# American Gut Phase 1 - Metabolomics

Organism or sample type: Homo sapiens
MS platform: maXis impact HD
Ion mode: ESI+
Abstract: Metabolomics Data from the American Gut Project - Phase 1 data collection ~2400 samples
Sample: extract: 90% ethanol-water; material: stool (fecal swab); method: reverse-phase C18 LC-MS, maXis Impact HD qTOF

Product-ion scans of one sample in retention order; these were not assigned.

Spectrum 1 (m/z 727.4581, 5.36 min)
122.104 / 11.5; 190.167 / 10.6; 269.213 / 18.3; 283.128 / 10.9; 323.268 / 14.7; 324.266 / 8.7; 357.016 / 10.6; 395.236 / 10.3; 406.176 / 11.9; 413.273 / 9.9; 414.274 / 10.9; 415.221 / 9.6; 415.284 / 100.0; 416.294 / 29.2; 425.235 / 24.7; 431.249 / 8.7; 547.295 / 9.9; 665.339 / 9.9; 703.307 / 10.6; 706.164 / 11.9; 723.320 / 13.1; 725.352 / 22.8

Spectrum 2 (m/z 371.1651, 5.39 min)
89.047 / 9.0; 142.071 / 8.3; 153.160 / 9.7; 183.118 / 7.2; 193.098 / 9.0; 196.915 / 7.9; 211.146 / 7.6; 243.178 / 7.2; 243.937 / 7.9; 245.058 / 9.0; 249.178 / 8.6; 265.222 / 11.7; 268.272 / 7.2; 279.236 / 13.1; 287.211 / 7.2; 319.243 / 9.7; 327.972 / 11.4; 329.192 / 14.5; 346.213 / 13.1; 355.234 / 9.7; 358.004 / 7.2; 371.165 / 100.0

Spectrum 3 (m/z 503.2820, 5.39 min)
124.117 / 5.3; 135.081 / 8.6; 146.102 / 6.0; 191.089 / 6.2; 247.165 / 5.5; 253.138 / 5.1; 269.152 / 9.5; 311.192 / 5.5; 325.202 / 8.0; 357.141 / 5.8; 400.179 / 5.5; 435.155 / 8.0; 439.091 / 7.7; 439.138 / 5.5; 440.161 / 12.6; 441.173 / 7.3; 452.315 / 7.1; 458.167 / 13.0; 460.167 / 7.7; 489.591 / 5.5; 493.746 / 5.8; 503.283 / 100.0

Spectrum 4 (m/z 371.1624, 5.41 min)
83.057 / 54.1; 95.088 / 50.8; 109.101 / 41.0; 111.046 / 42.6; 123.119 / 47.5; 129.053 / 47.5; 186.180 / 54.1; 189.130 / 31.1; 197.128 / 39.3; 205.065 / 62.3; 241.170 / 67.2; 255.147 / 32.8; 276.937 / 41.0; 282.993 / 37.7; 310.209 / 32.8; 310.936 / 39.3; 328.195 / 86.9; 329.192 / 32.8; 343.942 / 47.5; 346.224 / 100.0; 355.264 / 34.4; 357.438 / 52.5

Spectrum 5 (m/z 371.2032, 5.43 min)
133.086 / 6.7; 142.085 / 6.2; 177.112 / 4.9; 183.122 / 5.8; 185.119 / 4.2; 208.092 / 6.4; 229.920 / 8.2; 241.197 / 4.7; 265.218 / 4.0; 279.983 / 8.0; 308.260 / 5.5; 327.197 / 6.0; 327.250 / 3.5; 328.192 / 6.2; 337.254 / 5.8; 346.212 / 4.7; 347.202 / 7.1; 351.164 / 6.4; 352.295 / 6.7; 371.206 / 100.0

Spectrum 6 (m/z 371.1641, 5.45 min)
95.082 / 5.0; 107.984 / 8.0; 111.118 / 7.6; 118.072 / 4.6; 139.073 / 5.2; 158.107 / 6.5; 164.104 / 7.3; 222.097 / 9.2; 239.200 / 4.8; 243.171 / 5.2; 247.930 / 5.0; 248.135 / 6.9; 261.224 / 5.0; 288.985 / 5.3; 338.209 / 5.2; 339.000 / 6.3; 341.852 / 5.9; 347.191 / 6.3; 353.237 / 6.3; 369.161 / 5.0; 369.216 / 10.5; 371.164 / 100.0

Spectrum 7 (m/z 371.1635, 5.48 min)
122.075 / 6.4; 133.087 / 6.9; 135.117 / 4.7; 224.006 / 6.4; 239.186 / 5.6; 262.107 / 8.1; 268.273 / 4.7; 275.132 / 5.8; 285.144 / 5.3; 292.240 / 8.3; 293.217 / 5.6; 311.107 / 6.9; 311.173 / 5.3; 331.952 / 6.4; 332.312 / 11.7; 345.214 / 6.9; 345.256 / 8.3; 349.014 / 12.8; 354.346 / 6.9; 369.137 / 7.8; 369.163 / 8.1; 371.162 / 100.0

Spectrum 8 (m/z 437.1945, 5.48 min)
117.071 / 9.0; 142.024 / 11.5; 145.100 / 6.5; 152.951 / 7.0; 157.109 / 9.6; 194.999 / 6.8; 198.083 / 5.9; 260.028 / 9.3; 264.114 / 11.0; 265.214 / 5.6; 299.261 / 7.6; 300.081 / 13.5; 319.206 / 10.1; 353.171 / 9.6; 375.225 / 7.6; 377.209 / 6.5; 389.159 / 10.4; 423.273 / 6.2; 425.175 / 7.3; 435.232 / 13.8; 435.314 / 12.7; 437.191 / 100.0

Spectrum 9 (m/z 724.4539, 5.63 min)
102.067 / 1.2; 133.085 / 2.1; 199.169 / 3.1; 225.164 / 1.3; 227.194 / 1.3; 489.287 / 1.5; 546.205 / 1.2; 551.318 / 2.2; 552.303 / 1.8; 605.294 / 1.2; 605.322 / 1.2; 644.419 / 1.7; 644.500 / 2.3; 649.464 / 4.0; 665.590 / 1.5; 671.872 / 1.3; 721.344 / 1.7; 724.456 / 100.0

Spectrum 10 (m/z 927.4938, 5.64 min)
87.043 / 3.7; 89.058 / 5.8; 133.086 / 11.0; 215.134 / 5.2; 223.166 / 3.8; 276.205 / 4.1; 362.043 / 5.2; 371.172 / 4.4; 781.543 / 4.4; 807.543 / 7.0; 808.546 / 7.4; 818.839 / 5.0; 825.560 / 21.5; 826.552 / 51.0; 827.558 / 18.8; 829.740 / 4.9; 847.606 / 16.5; 890.106 / 4.8; 923.509 / 4.0; 924.596 / 5.4; 925.581 / 4.0; 927.488 / 100.0

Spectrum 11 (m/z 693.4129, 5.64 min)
135.114 / 2.8; 312.692 / 3.0; 349.181 / 3.5; 365.212 / 5.3; 371.167 / 13.3; 372.172 / 3.0; 385.217 / 6.5; 398.201 / 2.8; 420.715 / 3.7; 474.272 / 2.7; 480.231 / 3.2; 521.261 / 3.5; 605.342 / 2.7; 611.319 / 3.0; 616.357 / 3.0; 645.309 / 2.7; 657.373 / 3.4; 670.338 / 3.4; 681.902 / 3.0; 689.459 / 3.0; 691.460 / 12.4; 693.405 / 100.0

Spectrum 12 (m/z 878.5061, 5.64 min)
133.085 / 3.0; 133.101 / 3.8; 133.971 / 4.5; 233.072 / 3.4; 265.167 / 3.3; 323.270 / 3.9; 419.174 / 3.6; 423.304 / 3.8; 517.274 / 3.1; 652.654 / 5.1; 713.390 / 3.1; 738.058 / 3.2; 763.523 / 9.8; 778.615 / 5.1; 781.456 / 6.9; 781.532 / 100.0; 782.533 / 45.3; 783.538 / 20.8; 789.452 / 3.1; 803.564 / 4.2; 861.480 / 4.5; 873.033 / 3.1

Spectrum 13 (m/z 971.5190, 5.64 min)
85.102 / 5.2; 89.061 / 7.3; 177.125 / 5.7; 259.161 / 5.0; 270.117 / 5.5; 281.225 / 5.4; 298.283 / 5.9; 371.158 / 8.1; 526.310 / 5.9; 590.402 / 5.2; 622.016 / 5.9; 627.091 / 5.7; 632.306 / 5.4; 824.540 / 7.5; 869.577 / 13.1; 870.583 / 31.3; 871.604 / 16.3; 872.597 / 14.3; 891.623 / 12.5; 892.632 / 7.7; 968.472 / 5.9; 971.523 / 100.0

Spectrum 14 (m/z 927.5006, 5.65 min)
85.103 / 3.6; 133.081 / 5.5; 144.079 / 3.2; 215.136 / 4.2; 236.241 / 3.4; 240.995 / 3.4; 284.187 / 3.3; 303.125 / 3.9; 371.171 / 3.2; 493.312 / 4.0; 790.460 / 3.3; 807.539 / 9.1; 808.547 / 3.9; 825.546 / 3.7; 826.555 / 24.8; 827.550 / 9.9; 847.472 / 3.4; 847.597 / 13.7; 848.539 / 3.4; 848.608 / 4.5; 925.476 / 5.6; 927.492 / 100.0

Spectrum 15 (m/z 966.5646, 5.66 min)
133.084 / 6.3; 159.107 / 4.1; 341.019 / 3.2; 365.277 / 3.5; 602.434 / 4.8; 619.310 / 5.6; 719.335 / 4.3; 759.738 / 3.5; 789.439 / 3.9; 798.440 / 5.0; 851.580 / 4.5; 861.496 / 3.3; 865.619 / 7.4; 869.504 / 4.1; 869.583 / 100.0; 870.589 / 34.5; 871.493 / 3.6; 871.572 / 9.0; 872.613 / 6.6; 885.561 / 3.5; 891.623 / 4.3; 914.952 / 4.4

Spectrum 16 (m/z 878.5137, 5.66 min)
117.069 / 3.7; 133.086 / 3.7; 141.068 / 4.3; 199.173 / 4.6; 259.112 / 4.4; 261.864 / 5.2; 371.165 / 4.3; 462.150 / 4.4; 763.518 / 4.4; 764.518 / 3.9; 769.120 / 4.6; 781.442 / 9.6; 781.530 / 100.0; 782.535 / 51.4; 783.538 / 14.8; 797.503 / 4.0; 803.578 / 7.6; 817.389 / 5.1; 854.399 / 3.8; 861.488 / 5.8; 876.472 / 4.5; 878.513 / 4.0

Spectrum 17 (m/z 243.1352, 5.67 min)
85.100 / 40.7; 123.067 / 17.4; 154.076 / 13.2; 207.139 / 13.2; 239.089 / 14.4; 243.134 / 100.0

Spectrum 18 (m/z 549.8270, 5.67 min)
89.060 / 16.6; 91.078 / 13.6; 111.074 / 13.9; 133.089 / 13.6; 145.066 / 11.3; 166.094 / 11.9; 177.116 / 15.9; 269.160 / 10.3; 287.177 / 10.6; 316.225 / 10.3; 331.713 / 10.6; 372.165 / 11.3; 473.343 / 16.9; 498.844 / 18.5; 501.339 / 28.1; 501.836 / 19.5; 508.391 / 11.6; 512.327 / 100.0; 512.823 / 30.5; 513.329 / 12.9; 540.304 / 17.6; 547.344 / 28.5

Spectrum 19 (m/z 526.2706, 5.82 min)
121.101 / 21.3; 125.069 / 9.1; 133.100 / 11.6; 147.115 / 17.4; 175.144 / 10.3; 177.112 / 9.3; 203.178 / 9.9; 213.160 / 8.1; 285.181 / 21.9; 345.204 / 18.9; 384.243 / 7.9; 404.253 / 8.3; 405.224 / 76.3; 406.230 / 19.5; 463.268 / 12.2; 465.247 / 97.9; 466.248 / 15.4; 479.819 / 10.3; 511.388 / 10.3; 523.291 / 18.5; 524.295 / 14.4; 526.269 / 100.0

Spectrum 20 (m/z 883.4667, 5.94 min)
89.058 / 4.1; 115.965 / 2.6; 133.090 / 5.0; 225.165 / 2.7; 237.068 / 2.6; 397.235 / 3.0; 520.299 / 2.9; 583.478 / 3.4; 724.240 / 2.4; 763.520 / 5.7; 764.508 / 7.0; 781.510 / 4.1; 782.530 / 19.3; 783.539 / 7.5; 800.517 / 2.4; 803.580 / 9.8; 804.586 / 2.5; 872.481 / 2.4; 879.508 / 2.5; 881.383 / 2.9; 881.452 / 4.2; 883.469 / 100.0

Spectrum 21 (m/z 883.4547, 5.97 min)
175.094 / 3.4; 177.116 / 3.9; 333.143 / 3.3; 485.269 / 3.6; 641.333 / 5.0; 763.508 / 6.2; 764.518 / 6.3; 781.517 / 4.8; 782.516 / 14.1; 783.545 / 15.5; 784.551 / 4.7; 796.389 / 5.2; 803.601 / 8.3; 804.565 / 4.1; 879.517 / 4.4; 880.468 / 4.4; 880.550 / 4.8; 881.019 / 3.3; 881.427 / 6.2; 881.481 / 4.6; 881.522 / 5.4; 883.464 / 100.0

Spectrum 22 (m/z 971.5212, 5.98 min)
89.059 / 5.1; 125.130 / 5.0; 173.131 / 5.0; 257.247 / 5.1; 370.197 / 4.7; 385.181 / 6.1; 483.302 / 4.7; 522.741 / 4.8; 534.328 / 5.3; 611.302 / 5.8; 851.584 / 5.0; 869.580 / 7.7; 870.578 / 26.6; 871.600 / 14.9; 872.584 / 6.9; 891.618 / 5.3; 892.629 / 12.8; 910.921 / 5.3; 931.496 / 5.0; 968.474 / 8.5; 969.478 / 12.0; 971.521 / 100.0

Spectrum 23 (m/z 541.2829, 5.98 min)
133.105 / 11.8; 135.116 / 10.1; 145.102 / 9.5; 155.106 / 13.7; 177.111 / 18.0; 288.184 / 9.8; 330.135 / 9.8; 361.234 / 12.7; 401.303 / 11.8; 415.204 / 13.4; 439.089 / 11.8; 449.255 / 9.8; 490.256 / 9.8; 490.320 / 100.0; 490.814 / 59.1; 491.813 / 15.4; 521.198 / 10.5; 521.307 / 9.8; 538.771 / 12.1; 539.289 / 19.9; 539.326 / 12.1; 541.284 / 68.0

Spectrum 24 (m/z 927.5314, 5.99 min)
87.046 / 30.4; 89.058 / 31.9; 133.071 / 21.7; 247.156 / 26.1; 250.119 / 23.2; 274.084 / 41.3; 352.248 / 34.1; 353.166 / 23.9; 371.131 / 26.1; 371.162 / 26.8; 376.852 / 23.9; 485.315 / 22.5; 746.622 / 24.6; 763.521 / 23.2; 805.400 / 52.2; 807.558 / 50.7; 825.558 / 50.0; 826.564 / 77.5; 827.548 / 45.7; 827.591 / 43.5; 847.595 / 92.7; 925.436 / 100.0

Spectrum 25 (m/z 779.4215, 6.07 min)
133.085 / 9.2; 146.093 / 6.6; 184.073 / 15.9; 225.165 / 7.1; 281.231 / 6.4; 369.153 / 6.6; 375.237 / 6.6; 381.221 / 8.1; 382.234 / 6.9; 421.277 / 7.8; 433.786 / 6.4; 483.305 / 5.7; 639.367 / 5.9; 660.232 / 6.4; 679.503 / 6.2; 700.535 / 6.2; 721.386 / 10.0; 724.358 / 6.2; 761.415 / 6.2; 777.122 / 8.8; 777.503 / 23.2; 779.422 / 100.0

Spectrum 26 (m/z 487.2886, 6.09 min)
81.072 / 6.1; 148.956 / 6.1; 177.110 / 14.2; 196.176 / 7.0; 199.169 / 6.1; 247.202 / 6.4; 304.207 / 10.1; 319.125 / 15.4; 337.207 / 6.7; 375.264 / 8.9; 383.198 / 14.2; 386.186 / 8.1; 412.173 / 6.4; 419.210 / 7.8; 437.315 / 7.3; 438.288 / 6.4; 438.798 / 6.7; 442.199 / 14.5; 471.340 / 6.4; 485.230 / 10.1; 485.306 / 21.5; 487.286 / 100.0

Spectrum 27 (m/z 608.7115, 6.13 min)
85.102 / 23.8; 89.061 / 81.7; 121.064 / 18.3; 124.079 / 20.8; 133.087 / 100.0; 146.098 / 23.4; 165.090 / 23.1; 166.091 / 27.8; 177.112 / 77.9; 188.106 / 29.4; 210.114 / 25.2; 221.140 / 21.8; 227.201 / 16.8; 232.131 / 17.9; 243.151 / 21.9; 247.207 / 17.9; 254.145 / 19.3; 291.228 / 16.8; 451.230 / 31.2; 603.037 / 20.0; 603.371 / 16.3; 608.709 / 73.4

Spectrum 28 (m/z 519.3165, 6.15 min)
80.058 / 2.9; 85.102 / 9.0; 89.059 / 18.9; 121.064 / 4.6; 124.082 / 4.9; 133.086 / 22.2; 144.079 / 3.4; 149.096 / 2.7; 155.101 / 5.1; 177.111 / 12.8; 188.102 / 3.3; 210.115 / 4.2; 221.140 / 7.9; 227.201 / 66.7; 228.206 / 14.4; 232.135 / 2.9; 279.181 / 3.0; 291.229 / 3.0; 363.177 / 2.8; 516.840 / 5.0; 517.344 / 4.7; 519.317 / 100.0

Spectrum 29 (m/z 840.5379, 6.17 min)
227.200 / 3.5; 228.203 / 2.4; 639.357 / 2.5; 836.585 / 2.3; 837.502 / 4.3; 838.005 / 3.4; 838.507 / 1.3; 840.538 / 100.0

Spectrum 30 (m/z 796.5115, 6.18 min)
227.200 / 2.3; 228.203 / 1.2; 595.330 / 2.3; 792.560 / 1.7; 793.476 / 6.3; 793.977 / 5.4; 794.477 / 3.2; 794.980 / 1.3; 796.512 / 100.0

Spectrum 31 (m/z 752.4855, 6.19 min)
227.202 / 1.4; 551.304 / 2.9; 749.449 / 5.8; 749.953 / 5.0; 750.450 / 2.3; 752.486 / 100.0

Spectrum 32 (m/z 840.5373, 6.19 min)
227.201 / 2.2; 228.204 / 1.3; 639.349 / 2.4; 836.591 / 1.6; 837.510 / 1.9; 838.001 / 1.7; 840.538 / 100.0

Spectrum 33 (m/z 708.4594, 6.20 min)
507.280 / 3.5; 705.426 / 2.3; 705.927 / 1.9; 708.460 / 100.0

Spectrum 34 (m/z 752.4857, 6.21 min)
227.202 / 2.0; 551.305 / 2.9; 749.450 / 1.6; 749.951 / 1.9; 752.486 / 100.0

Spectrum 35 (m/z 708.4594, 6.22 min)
507.279 / 2.5; 705.422 / 1.4; 708.459 / 100.0

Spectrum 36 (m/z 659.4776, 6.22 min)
89.059 / 4.7; 133.086 / 5.4; 177.113 / 2.1; 227.201 / 100.0; 228.205 / 15.4; 463.255 / 3.0; 641.447 / 9.7; 642.451 / 3.7; 659.477 / 15.1

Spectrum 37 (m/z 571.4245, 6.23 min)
89.060 / 3.4; 133.086 / 5.4; 177.112 / 2.8; 227.201 / 100.0; 228.204 / 16.2; 553.395 / 23.3; 554.399 / 7.1; 571.424 / 15.2

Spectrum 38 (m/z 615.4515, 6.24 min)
89.059 / 4.6; 133.086 / 5.8; 227.201 / 100.0; 228.204 / 14.6; 597.422 / 14.0; 598.424 / 3.9; 615.452 / 14.9

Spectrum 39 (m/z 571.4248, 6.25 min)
89.060 / 3.8; 133.086 / 4.1; 177.113 / 2.3; 227.201 / 100.0; 228.204 / 16.5; 553.395 / 16.7; 554.399 / 5.8; 571.426 / 10.7

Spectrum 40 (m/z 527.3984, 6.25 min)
89.059 / 2.5; 133.086 / 2.9; 177.112 / 2.1; 227.201 / 100.0; 228.204 / 14.3; 509.369 / 17.5; 510.371 / 4.8; 527.399 / 5.7

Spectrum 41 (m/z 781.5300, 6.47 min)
89.059 / 1.4; 166.096 / 1.3; 184.075 / 10.4; 325.289 / 1.9; 326.273 / 1.9; 367.257 / 1.4; 429.266 / 1.6; 446.998 / 1.7; 457.353 / 1.6; 550.940 / 1.4; 699.504 / 1.7; 721.385 / 1.7; 727.399 / 1.4; 729.123 / 1.3; 742.453 / 1.6; 765.545 / 1.3; 777.376 / 1.4; 777.577 / 3.8; 778.476 / 2.6; 778.534 / 2.2; 779.417 / 5.6; 781.530 / 100.0

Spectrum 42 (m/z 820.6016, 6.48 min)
121.065 / 16.8; 133.085 / 40.2; 221.140 / 12.9; 225.152 / 14.0; 257.231 / 11.9; 298.170 / 13.6; 381.236 / 16.4; 463.271 / 17.5; 517.289 / 12.2; 519.268 / 11.5; 583.321 / 17.1; 643.364 / 11.5; 680.160 / 12.6; 721.496 / 26.6; 721.542 / 17.8; 722.522 / 47.9; 723.503 / 12.9; 741.409 / 16.1; 763.376 / 25.5; 789.984 / 16.8; 803.584 / 15.0; 820.609 / 100.0

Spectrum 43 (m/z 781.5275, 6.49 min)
89.057 / 2.7; 133.084 / 2.7; 134.091 / 3.1; 139.079 / 1.9; 184.073 / 13.0; 213.176 / 2.1; 232.933 / 1.7; 247.219 / 2.0; 293.185 / 1.9; 303.235 / 2.3; 325.272 / 1.8; 355.223 / 1.8; 653.754 / 2.4; 699.538 / 1.8; 744.878 / 1.7; 777.576 / 3.1; 778.463 / 2.2; 778.511 / 2.4; 778.585 / 3.3; 779.417 / 9.7; 779.563 / 1.9; 781.528 / 100.0

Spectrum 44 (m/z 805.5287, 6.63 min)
145.106 / 4.5; 238.163 / 3.8; 308.262 / 4.5; 325.259 / 4.0; 399.114 / 4.7; 489.327 / 4.4; 537.786 / 4.0; 571.357 / 5.7; 627.369 / 5.8; 631.352 / 8.4; 681.444 / 3.9; 749.421 / 7.1; 751.385 / 7.2; 768.523 / 4.4; 784.709 / 5.1; 801.577 / 6.4; 802.550 / 4.4; 802.596 / 5.8; 802.968 / 4.0; 803.508 / 5.9; 804.026 / 4.7; 805.528 / 100.0

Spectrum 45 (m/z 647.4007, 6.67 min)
105.071 / 7.2; 119.082 / 4.1; 121.064 / 4.5; 133.087 / 6.2; 159.091 / 5.3; 183.141 / 4.3; 207.102 / 4.2; 262.141 / 4.2; 283.266 / 6.1; 285.111 / 4.5; 286.259 / 4.2; 371.334 / 5.3; 465.325 / 5.7; 525.349 / 5.7; 531.288 / 4.9; 591.307 / 5.8; 644.010 / 8.0; 644.356 / 6.3; 644.402 / 12.0; 645.403 / 9.9; 645.441 / 12.9; 647.402 / 100.0

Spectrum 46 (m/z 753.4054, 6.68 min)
133.083 / 9.7; 147.121 / 7.4; 157.128 / 22.0; 159.115 / 9.5; 165.108 / 7.6; 173.134 / 9.5; 214.118 / 13.2; 227.178 / 7.1; 242.285 / 8.0; 325.268 / 9.1; 573.329 / 13.0; 632.392 / 11.2; 633.366 / 11.2; 693.384 / 39.1; 694.390 / 8.9; 709.016 / 9.7; 749.474 / 29.1; 750.472 / 21.4; 751.311 / 6.7; 751.434 / 37.8; 751.524 / 22.0; 753.407 / 100.0

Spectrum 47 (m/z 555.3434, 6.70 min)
89.058 / 7.2; 133.084 / 8.9; 134.085 / 4.1; 147.118 / 5.3; 168.111 / 4.5; 210.115 / 4.6; 227.202 / 86.1; 228.203 / 12.0; 255.232 / 29.5; 256.236 / 12.2; 283.260 / 6.7; 333.196 / 4.5; 347.215 / 4.4; 471.294 / 4.9; 495.327 / 5.0; 552.273 / 16.5; 552.320 / 7.0; 553.277 / 7.3; 553.331 / 8.8; 553.366 / 5.7; 553.436 / 5.8; 555.346 / 100.0

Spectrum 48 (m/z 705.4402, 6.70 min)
87.039 / 7.6; 149.120 / 5.2; 153.160 / 5.7; 184.075 / 11.7; 221.115 / 7.1; 227.200 / 11.6; 247.203 / 7.1; 276.190 / 4.9; 309.188 / 4.9; 382.358 / 5.2; 384.926 / 7.2; 442.204 / 4.9; 563.501 / 14.2; 564.497 / 10.0; 642.845 / 7.4; 652.390 / 5.5; 666.045 / 5.2; 685.515 / 6.8; 702.115 / 5.1; 702.531 / 6.2; 703.437 / 6.3; 705.436 / 100.0

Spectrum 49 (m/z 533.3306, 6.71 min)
89.060 / 9.2; 138.029 / 2.2; 166.090 / 3.5; 177.108 / 4.8; 188.106 / 8.9; 211.205 / 3.8; 227.199 / 3.6; 255.183 / 3.6; 255.232 / 50.0; 256.237 / 17.2; 284.300 / 2.1; 307.264 / 2.1; 325.271 / 3.2; 333.157 / 2.1; 337.134 / 2.0; 471.294 / 2.2; 522.836 / 5.4; 530.307 / 2.2; 530.844 / 3.5; 531.296 / 4.0; 531.384 / 52.2; 533.330 / 100.0

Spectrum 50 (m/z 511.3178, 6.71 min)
89.060 / 15.2; 124.084 / 2.5; 133.089 / 6.6; 144.075 / 3.4; 159.104 / 2.7; 166.088 / 2.2; 177.113 / 5.4; 178.123 / 2.3; 211.211 / 2.2; 220.122 / 2.7; 221.147 / 7.6; 227.198 / 12.0; 228.202 / 2.8; 255.233 / 49.0; 256.237 / 23.2; 257.245 / 2.6; 377.211 / 2.4; 406.252 / 2.2; 508.307 / 3.6; 508.451 / 2.9; 508.843 / 3.6; 511.319 / 100.0

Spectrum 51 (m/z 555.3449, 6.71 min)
89.059 / 9.9; 99.122 / 5.8; 131.068 / 8.7; 142.098 / 5.8; 177.115 / 8.1; 179.100 / 6.4; 205.108 / 6.8; 227.200 / 100.0; 228.208 / 20.8; 248.209 / 5.6; 254.150 / 9.6; 255.234 / 47.6; 256.232 / 8.4; 257.228 / 9.1; 259.162 / 6.8; 299.258 / 8.1; 315.212 / 6.6; 433.283 / 5.9; 493.289 / 6.4; 552.862 / 7.4; 553.351 / 8.6; 555.349 / 95.7

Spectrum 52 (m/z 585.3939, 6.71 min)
84.045 / 4.3; 153.082 / 4.5; 177.111 / 7.6; 188.104 / 7.3; 221.135 / 5.2; 227.202 / 12.9; 245.937 / 4.3; 257.236 / 4.3; 287.152 / 4.6; 490.040 / 4.5; 503.262 / 6.1; 511.317 / 4.8; 522.314 / 8.2; 524.325 / 4.3; 555.356 / 9.9; 558.022 / 12.3; 559.022 / 4.8; 573.855 / 4.6; 582.342 / 31.8; 582.464 / 5.4; 583.338 / 11.2; 585.399 / 100.0

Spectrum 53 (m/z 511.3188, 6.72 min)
89.060 / 6.9; 117.091 / 1.7; 121.099 / 1.8; 133.084 / 6.4; 177.110 / 4.3; 188.108 / 1.7; 211.204 / 1.6; 227.201 / 22.3; 228.207 / 2.0; 232.130 / 3.1; 255.233 / 62.1; 256.234 / 7.8; 293.208 / 1.4; 315.215 / 2.1; 465.335 / 2.1; 500.833 / 4.0; 501.325 / 1.6; 508.842 / 4.1; 509.295 / 4.0; 511.319 / 100.0

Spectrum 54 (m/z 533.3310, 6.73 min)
89.060 / 13.8; 93.070 / 3.7; 109.101 / 3.4; 177.111 / 5.4; 221.189 / 3.5; 227.130 / 3.3; 227.203 / 7.1; 255.232 / 85.5; 256.240 / 7.8; 325.276 / 3.6; 369.293 / 4.6; 430.854 / 3.4; 457.277 / 4.3; 475.295 / 3.3; 497.288 / 3.8; 522.350 / 3.9; 522.845 / 6.2; 530.284 / 3.5; 530.315 / 3.6; 531.299 / 13.5; 531.386 / 41.1; 533.331 / 100.0

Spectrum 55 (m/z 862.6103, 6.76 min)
89.060 / 5.0; 133.085 / 4.0; 177.116 / 2.5; 255.232 / 100.0; 256.236 / 17.0; 299.255 / 2.1; 639.361 / 2.4; 862.612 / 54.0

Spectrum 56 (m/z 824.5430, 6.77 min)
255.233 / 1.8; 256.238 / 2.2; 595.333 / 2.9; 820.593 / 1.5; 824.542 / 100.0

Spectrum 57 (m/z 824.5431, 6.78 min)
255.232 / 2.2; 256.235 / 2.3; 595.329 / 2.9; 824.543 / 100.0

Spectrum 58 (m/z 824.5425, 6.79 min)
255.232 / 1.3; 256.236 / 1.2; 595.332 / 2.7; 820.589 / 2.0; 821.596 / 1.4; 824.543 / 100.0

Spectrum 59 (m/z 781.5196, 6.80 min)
779.513 / 100.0; 781.520 / 12.0

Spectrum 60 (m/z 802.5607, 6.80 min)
89.059 / 7.4; 133.085 / 8.2; 177.113 / 4.6; 255.232 / 100.0; 256.236 / 15.1; 257.239 / 2.0; 309.189 / 2.0; 387.314 / 3.1; 802.560 / 8.3
